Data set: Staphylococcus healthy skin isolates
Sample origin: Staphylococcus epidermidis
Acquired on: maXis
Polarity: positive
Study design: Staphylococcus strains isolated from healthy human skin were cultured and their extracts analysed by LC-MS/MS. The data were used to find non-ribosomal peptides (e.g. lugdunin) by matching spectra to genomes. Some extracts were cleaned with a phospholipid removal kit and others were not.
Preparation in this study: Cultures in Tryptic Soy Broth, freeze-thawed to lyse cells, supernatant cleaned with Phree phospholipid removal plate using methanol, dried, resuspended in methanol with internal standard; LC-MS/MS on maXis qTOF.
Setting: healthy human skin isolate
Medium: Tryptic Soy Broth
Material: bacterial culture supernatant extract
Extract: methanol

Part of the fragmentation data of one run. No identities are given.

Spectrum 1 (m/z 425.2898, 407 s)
(307.116, 31.3), (321.020, 50.7), (355.221, 52.2), (360.074, 55.2), (365.200, 100.0), (367.030, 71.6), (379.316, 44.8), (386.791, 28.3), (388.321, 19.4), (423.296, 53.7)

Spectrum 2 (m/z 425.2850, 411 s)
(225.074, 5.5), (264.863, 8.6), (270.317, 9.1), (328.792, 5.8), (343.212, 11.1), (357.233, 7.6), (380.959, 6.9), (393.292, 6.0), (423.313, 10.9), (425.281, 100.0)

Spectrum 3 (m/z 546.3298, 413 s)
(144.954, 5.1), (229.149, 3.3), (233.113, 3.4), (246.120, 3.1), (247.158, 3.4), (250.173, 4.5), (263.047, 29.8), (264.050, 6.7), (300.227, 4.2), (319.107, 26.2), (345.220, 5.0), (375.171, 60.9), (376.110, 3.4), (376.182, 4.4), (394.164, 5.0), (431.183, 5.2), (431.233, 10.4), (432.184, 4.3), (432.237, 12.3), (473.218, 4.0), (487.182, 3.1), (487.296, 100.0), (488.255, 6.5), (488.303, 35.3), (489.316, 3.3), (505.255, 3.9)

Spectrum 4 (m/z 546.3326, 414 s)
(142.910, 4.4), (176.940, 4.5), (261.120, 4.4), (263.044, 25.1), (274.138, 3.3), (315.115, 6.6), (319.059, 8.2), (319.104, 29.9), (320.094, 3.9), (320.116, 3.8), (375.074, 6.0), (375.108, 5.6), (375.172, 100.0), (376.077, 3.6), (376.116, 5.6), (376.175, 29.9), (377.165, 6.1), (427.307, 6.8), (431.244, 24.6), (432.242, 23.3), (469.327, 3.8), (487.200, 10.3), (487.295, 95.8), (488.302, 43.1), (489.303, 4.8), (513.086, 3.5)

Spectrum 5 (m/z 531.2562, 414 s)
(213.071, 17.1), (315.162, 13.8), (375.111, 5.9), (375.145, 9.5), (413.218, 14.8), (414.185, 13.8), (415.303, 13.2), (487.300, 16.4), (488.307, 21.4), (490.309, 15.1), (529.147, 10.2), (531.258, 100.0)

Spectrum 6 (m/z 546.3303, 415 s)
(251.078, 13.1), (263.046, 36.3), (264.047, 18.7), (297.947, 7.6), (317.186, 10.5), (319.107, 48.3), (320.109, 9.4), (337.102, 10.7), (349.028, 4.3), (375.122, 14.0), (375.168, 55.0), (376.168, 21.3), (420.181, 6.2), (431.102, 9.9), (431.211, 20.5), (432.228, 9.9), (446.999, 9.4), (453.210, 11.3), (483.029, 6.4), (486.817, 4.3), (486.956, 7.8), (487.308, 100.0), (488.100, 3.3), (488.298, 24.8), (488.386, 3.3), (489.241, 7.6), (489.280, 7.8), (489.299, 9.7)

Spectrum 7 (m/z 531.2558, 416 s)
(173.088, 23.5), (192.025, 13.2), (198.962, 14.7), (268.049, 14.1), (271.176, 11.9), (280.839, 11.3), (281.817, 8.5), (319.106, 16.6), (334.175, 17.9), (335.040, 16.3), (375.172, 16.9), (393.181, 8.5), (431.232, 10.0), (432.690, 13.2), (451.338, 8.8), (473.333, 16.6), (487.290, 14.1), (487.347, 10.3), (488.302, 15.7), (492.817, 12.2), (495.257, 9.4), (528.396, 11.9), (529.343, 21.9), (531.253, 100.0)

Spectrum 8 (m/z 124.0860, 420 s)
(123.093, 41.3), (124.068, 24.2), (124.090, 100.0), (124.310, 4.5)

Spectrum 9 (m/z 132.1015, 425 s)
(86.095, 27.8), (132.104, 100.0)

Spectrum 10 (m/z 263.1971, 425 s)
(254.861, 100.0)

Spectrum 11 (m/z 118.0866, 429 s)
(89.935, 8.7), (118.088, 100.0)

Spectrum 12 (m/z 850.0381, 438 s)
(203.120, 11.6), (216.927, 9.2), (227.926, 12.2), (246.968, 12.4), (248.908, 10.8), (250.912, 13.2), (264.129, 18.7), (288.015, 15.1), (299.899, 13.5), (317.937, 15.4), (337.947, 10.0), (341.235, 14.1), (359.941, 8.9), (401.176, 13.2), (431.951, 17.3), (460.814, 13.8), (483.984, 14.1), (487.888, 15.4), (522.125, 10.3), (523.955, 14.9), (543.878, 10.3), (543.979, 14.3), (567.044, 9.7), (581.978, 18.1), (592.005, 10.3), (618.226, 13.5), (675.996, 10.5), (728.193, 9.7), (758.116, 8.9), (765.943, 9.5), (786.262, 10.8), (807.992, 100.0), (809.011, 20.0), (809.994, 21.4), (813.298, 12.2), (846.575, 8.9)
